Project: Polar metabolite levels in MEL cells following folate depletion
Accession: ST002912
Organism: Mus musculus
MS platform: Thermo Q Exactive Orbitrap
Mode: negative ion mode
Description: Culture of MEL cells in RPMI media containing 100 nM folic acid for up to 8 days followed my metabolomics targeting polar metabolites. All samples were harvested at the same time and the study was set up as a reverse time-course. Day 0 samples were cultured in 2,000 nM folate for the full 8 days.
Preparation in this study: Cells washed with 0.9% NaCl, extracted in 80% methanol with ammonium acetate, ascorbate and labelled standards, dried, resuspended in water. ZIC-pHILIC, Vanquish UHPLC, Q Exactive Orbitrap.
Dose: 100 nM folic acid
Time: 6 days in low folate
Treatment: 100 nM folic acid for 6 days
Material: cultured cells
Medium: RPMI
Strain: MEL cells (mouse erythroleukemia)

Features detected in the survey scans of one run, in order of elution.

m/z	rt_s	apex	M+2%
335.884	1120	2.4e4	-
449.833	1120	2.3e4	-
194.953	1121	8.7e4	-
388.866	1121	4.3e4	-
355.880	1121	2.6e4	-
391.869	1123	3.0e4	-
424.854	1123	2.6e4	-
96.970	1124	2.7e5	-
127.052	1124	3.7e4	-
91.040	1124	3.6e4	-
384.877	1124	3.1e4	-
375.871	1124	3.1e4	-
135.030	1126	1.9e5	-
105.020	1126	1.7e5	-
88.004	1126	9.0e4	-
715.758	1126	4.3e4	-
139.052	1126	4.2e4	-
495.836	1126	3.6e4	-
190.036	1126	2.7e4	-
110.025	1127	3.5e5	-
156.944	1127	3.4e5	-
117.020	1127	2.8e5	-
140.966	1127	1.3e5	-
178.976	1127	7.3e4	-
112.988	1127	6.1e4	-
134.048	1127	5.8e4	-
292.909	1127	4.6e4	-
735.754	1127	4.2e4	-
746.751	1127	4.2e4	-
682.774	1127	3.5e4	-
102.020	1127	2.8e4	-
101.981	1129	1.0e5	-
114.056	1129	8.4e4	-
118.051	1129	3.3e4	-
182.029	1129	2.7e4	-
127.015	1129	2.3e4	-
222.916	1130	2.4e5	-
113.000	1130	5.5e4	-
95.980	1131	2.0e5	-
180.958	1131	1.0e5	-
138.942	1131	9.7e4	-
91.022	1131	7.0e4	-
931.196	1131	6.6e4	-
101.020	1133	1.0e5	-
123.013	1133	1.0e5	-
105.936	1133	7.9e4	-
113.036	1133	6.4e4	-
200.958	1134	4.9e5	-
266.930	1134	4.0e5	-
101.025	1134	3.8e5	-
100.982	1134	2.5e5	-
434.844	1134	1.0e5	-
296.919	1137	1.1e5	-
591.804	1137	1.0e5	-
232.925	1137	9.9e4	-
418.868	1137	7.0e4	-
332.902	1139	1.9e5	-
328.880	1139	1.7e5	-
286.891	1139	1.4e5	-
246.930	1139	1.2e5	-
100.952	1139	1.2e5	-
294.920	1140	3.1e5	-
291.896	1140	2.9e5	-
187.956	1140	1.7e5	-
480.854	1141	3.4e5	-
860.388	1141	2.9e5	-
489.854	1141	2.6e5	-
145.979	1141	2.5e5	-
383.890	1141	2.4e5	-
364.875	1141	2.1e5	-
417.859	1141	1.9e5	-
888.047	1141	1.8e5	-
352.864	1141	1.6e5	-
189.025	1141	1.6e5	-
96.978	1141	1.6e5	-
472.850	1141	1.6e5	-
250.940	1141	1.6e5	-
293.920	1141	1.5e5	-
100.958	1141	1.2e5	-
109.041	1141	8.8e4	-
470.840	1141	8.6e4	-
294.887	1143	4.3e5	-
522.865	1143	3.3e5	-
454.353	1143	2.8e5	-
315.402	1143	2.6e5	-
759.767	1143	2.2e5	-
180.927	1143	2.1e5	-
124.002	1143	2.1e5	-
296.920	1143	2.0e5	-
303.910	1143	1.8e5	-
779.765	1143	1.7e5	-
303.903	1143	1.6e5	-
150.963	1143	1.3e5	-
664.785	1143	1.2e5	-
408.885	1144	4.8e5	-
767.754	1144	4.2e5	-
163.964	1144	4.2e5	-
966.018	1144	4.0e5	-
683.779	1144	3.7e5	-
932.700	1144	3.4e5	-
838.398	1144	3.1e5	-
588.838	1144	2.7e5	-
951.194	1144	2.6e5	-
590.817	1144	2.5e5	-
313.919	1144	1.8e5	-
142.983	1144	1.8e5	-
244.906	1144	1.5e5	-
957.187	1144	1.5e5	-
611.803	1144	1.4e5	-
73.727	1144	9.1e4	-
389.879	1146	4.6e5	-
754.757	1146	4.6e5	-
931.196	1146	4.5e5	-
825.064	1146	4.3e5	-
100.989	1146	4.0e5	-
732.431	1146	3.9e5	-
91.640	1146	3.7e5	-
760.759	1146	3.3e5	-
873.719	1146	3.0e5	-
79.865	1146	2.8e5	-
156.955	1146	2.5e5	-
697.110	1146	2.5e5	-
103.414	1146	2.4e5	-
746.757	1146	2.3e5	-
244.964	1146	2.2e5	-
311.892	1146	1.9e5	-
70.313	1146	1.8e5	-
122.931	1146	1.7e5	-
162.968	1146	1.7e5	-
102.056	1146	1.6e5	-
788.743	1146	1.5e5	-
507.335	1146	1.4e5	-
85.751	1146	1.4e5	-
972.691	1146	1.3e5	-
122.976	1146	1.2e5	-
143.108	1146	1.1e5	-
93.860	1146	9.0e4	-
165.974	1147	3.8e5	-
661.452	1147	3.7e5	-
378.887	1147	3.5e5	-
99.007	1147	3.4e5	-
620.816	1147	3.2e5	-
270.929	1147	3.1e5	-
803.408	1147	3.0e5	-
100.982	1147	2.9e5	-
399.872	1147	2.8e5	-
505.836	1147	2.8e5	-
600.818	1147	2.6e5	-
208.955	1147	2.6e5	-
346.889	1147	2.3e5	-
450.843	1147	2.2e5	-
558.819	1147	2.2e5	-
73.978	1147	2.1e5	-
644.789	1147	2.0e5	-
246.899	1147	1.8e5	-
103.412	1147	1.5e5	-
85.752	1147	1.5e5	-
82.973	1147	1.4e5	-
717.768	1147	1.1e5	-
91.745	1147	1.1e5	-
98.025	1147	9.9e4	-
803.075	1148	4.6e5	-
334.876	1148	4.1e5	-
719.100	1148	3.7e5	-
355.902	1148	3.7e5	-
388.889	1148	3.6e5	-
909.039	1148	3.1e5	-
895.708	1148	2.7e5	-
673.800	1148	2.6e5	-
707.775	1148	2.4e5	-
726.781	1148	2.4e5	-
825.399	1148	2.2e5	-
99.009	1148	2.2e5	-
706.785	1148	2.2e5	-
228.958	1148	2.0e5	-
362.892	1148	1.7e5	-
123.014	1148	1.4e5	-
100.219	1148	1.3e5	-
789.744	1150	4.6e5	-
400.897	1150	4.2e5	-
211.953	1150	4.2e5	-
548.830	1150	4.0e5	-
91.638	1150	3.3e5	-
979.349	1150	3.2e5	-
449.862	1150	3.1e5	-
874.053	1150	2.7e5	-
356.905	1150	2.7e5	-
202.953	1150	2.6e5	-
183.984	1150	2.6e5	-
188.928	1150	2.5e5	-
538.821	1150	2.5e5	-
944.363	1150	2.5e5	-
567.832	1150	2.2e5	-
813.740	1150	2.2e5	-
454.854	1150	1.9e5	-
189.028	1150	1.9e5	-
189.008	1150	1.8e5	-
229.049	1150	1.7e5	-
123.004	1150	1.6e5	-
73.977	1150	1.6e5	-
82.087	1150	1.6e5	-
439.864	1150	1.6e5	-
229.024	1150	1.5e5	-
70.312	1150	1.5e5	-
87.974	1150	1.5e5	-
253.928	1150	1.4e5	-
295.071	1150	1.0e5	-
878.216	1151	4.5e5	-
754.424	1151	4.3e5	-
845.732	1151	4.1e5	-
164.965	1151	3.7e5	-
792.748	1151	3.5e5	-
984.180	1151	3.3e5	-
294.891	1151	2.9e5	-
420.866	1151	2.7e5	-
817.404	1151	2.7e5	-
79.864	1151	2.0e5	-
205.966	1151	1.7e5	-
697.775	1151	1.6e5	-
692.787	1151	1.5e5	-
76.199	1151	1.5e5	-
87.973	1151	1.1e5	-
83.726	1151	9.0e4	-
898.211	1153	4.5e5	-
931.029	1153	2.9e5	-
344.878	1153	2.9e5	-
790.078	1153	2.8e5	-
402.373	1153	2.7e5	-
684.113	1153	2.6e5	-
354.894	1153	2.5e5	-
369.387	1153	2.0e5	-
966.687	1153	1.8e5	-
186.973	1153	1.7e5	-
931.363	1153	1.7e5	-
359.893	1153	1.5e5	-
82.086	1153	1.3e5	-
228.839	1153	1.3e5	-
294.736	1153	9.9e4	-
228.942	1154	4.8e5	-
527.331	1154	3.1e5	-
185.972	1154	2.8e5	-
419.868	1154	2.6e5	-
256.927	1154	2.5e5	-
732.764	1154	2.5e5	-
452.854	1154	2.3e5	-
76.200	1154	1.9e5	-
122.922	1154	1.9e5	-
397.861	1154	1.8e5	-
141.982	1154	1.5e5	-
100.981	1154	1.4e5	-
84.991	1154	8.4e4	-
122.963	1156	4.9e5	-
269.928	1156	4.1e5	-
386.882	1156	3.4e5	-
168.962	1156	2.7e5	-
188.854	1156	2.2e5	-
315.903	1156	2.0e5	-
122.923	1156	2.0e5	-
228.817	1156	1.7e5	-
384.877	1156	1.4e5	-
100.952	1156	1.4e5	-
102.990	1157	4.7e5	-
100.989	1157	3.8e5	-
601.806	1157	2.7e5	-
366.886	1157	2.6e5	-
558.819	1157	2.2e5	-
146.980	1157	1.6e5	-
412.887	1157	1.5e5	-
123.005	1157	1.2e5	-
394.853	1157	1.1e5	-
189.011	1157	1.1e5	-
134.974	1158	3.6e5	-
122.964	1158	3.5e5	-
190.955	1158	2.3e5	-
356.886	1158	1.3e5	-
261.918	1158	9.8e4	-
100.982	1160	2.9e5	-
314.919	1160	1.6e5	-
409.868	1160	1.4e5	-
788.739	1160	9.5e4	-
333.900	1161	3.8e5	-
306.922	1161	2.9e5	-
980.018	1161	1.2e5	-
101.020	1161	9.9e4	-
567.832	1161	8.6e4	-
438.867	1163	2.9e5	-
311.892	1163	2.6e5	-
478.859	1163	1.9e5	-
150.963	1163	1.0e5	-
372.895	1164	3.3e5	-
100.989	1164	2.6e5	-
138.999	1166	7.7e4	-
246.930	1167	1.0e5	-
101.013	1167	8.6e4	-
620.788	1168	2.4e5	-
726.753	1168	1.7e5	-
356.376	1168	8.3e4	-
178.976	1168	7.4e4	-
122.958	1168	5.1e4	-
747.250	1168	4.3e4	-
100.979	1168	3.4e4	-
673.771	1170	2.3e5	-
640.783	1170	1.9e5	-
808.065	1170	1.7e5	-
587.800	1170	1.3e5	-
779.736	1170	1.3e5	-
832.717	1170	1.2e5	-
461.838	1170	1.2e5	-
668.767	1170	6.6e4	-
160.965	1170	6.4e4	-
843.388	1170	6.3e4	-
905.698	1170	5.7e4	-
848.712	1170	4.3e4	-
693.767	1171	1.7e5	-
946.671	1171	1.5e5	-
262.908	1171	1.4e5	-
100.041	1171	1.2e5	-
180.959	1171	1.2e5	-
409.358	1171	9.8e4	-
302.891	1171	8.6e4	-
628.774	1173	3.9e5	-
562.801	1173	3.0e5	-
840.707	1173	2.5e5	-
134.986	1173	2.0e5	-
734.739	1173	2.0e5	-
342.884	1173	1.4e5	-
567.804	1173	1.3e5	-
681.758	1173	1.0e5	-
701.755	1173	9.8e4	-
754.738	1173	9.1e4	-
595.787	1173	6.1e4	-
146.966	1173	4.1e4	-
116.929	1174	2.2e5	-
383.857	1174	1.6e5	-
856.680	1174	1.2e5	-
750.716	1174	1.1e5	-
500.826	1174	1.1e5	-
101.981	1174	1.0e5	-
689.745	1174	1.0e5	-
293.899	1174	9.8e4	-
648.770	1174	8.2e4	-
575.791	1174	7.6e4	-
709.741	1174	7.5e4	-
458.833	1174	6.6e4	-
253.907	1174	6.5e4	-
392.882	1174	5.4e4	-
540.780	1174	5.0e4	-
454.840	1174	4.9e4	-
105.936	1174	4.4e4	-
297.154	1174	3.0e4	-
135.945	1174	2.9e4	-
363.861	1176	2.4e5	-
284.899	1176	2.2e5	-
644.748	1176	2.1e5	-
424.830	1176	1.9e5	-
288.896	1176	1.7e5	-
578.775	1176	1.3e5	-
326.910	1176	7.8e4	-
388.869	1176	6.8e4	-
204.903	1176	6.3e4	-
583.777	1176	5.8e4	-
474.808	1176	5.7e4	-
328.889	1176	5.4e4	-
472.810	1177	4.0e5	-
538.781	1177	2.8e5	-
371.848	1177	1.4e5	-
286.917	1177	1.2e5	-
872.654	1177	7.8e4	-
766.690	1177	7.4e4	-
391.844	1177	6.6e4	-
348.876	1177	6.3e4	-
619.749	1177	4.1e4	-
554.757	1179	2.2e5	-
282.904	1179	1.3e5	-
660.723	1179	1.2e5	-
594.749	1179	9.5e4	-
532.774	1179	8.7e4	-
516.800	1179	8.1e4	-
379.835	1179	7.0e4	-
322.897	1179	5.0e4	-
410.837	1179	4.8e4	-
308.883	1179	3.3e4	-
145.015	1179	3.2e4	-
87.020	1179	3.0e4	-
178.935	1180	4.5e5	-
488.784	1180	2.7e5	-
570.731	1180	1.9e5	-
161.958	1180	1.7e5	-
450.789	1180	1.5e5	-
222.924	1180	1.5e5	-
220.945	1180	1.3e5	-
187.935	1180	1.2e5	-
676.698	1180	1.2e5	-
440.804	1180	1.2e5	-
610.725	1180	1.0e5	-
238.890	1180	9.2e4	-
202.941	1180	8.7e4	-
490.782	1180	8.1e4	-
692.672	1180	7.7e4	-
506.755	1180	5.5e4	-
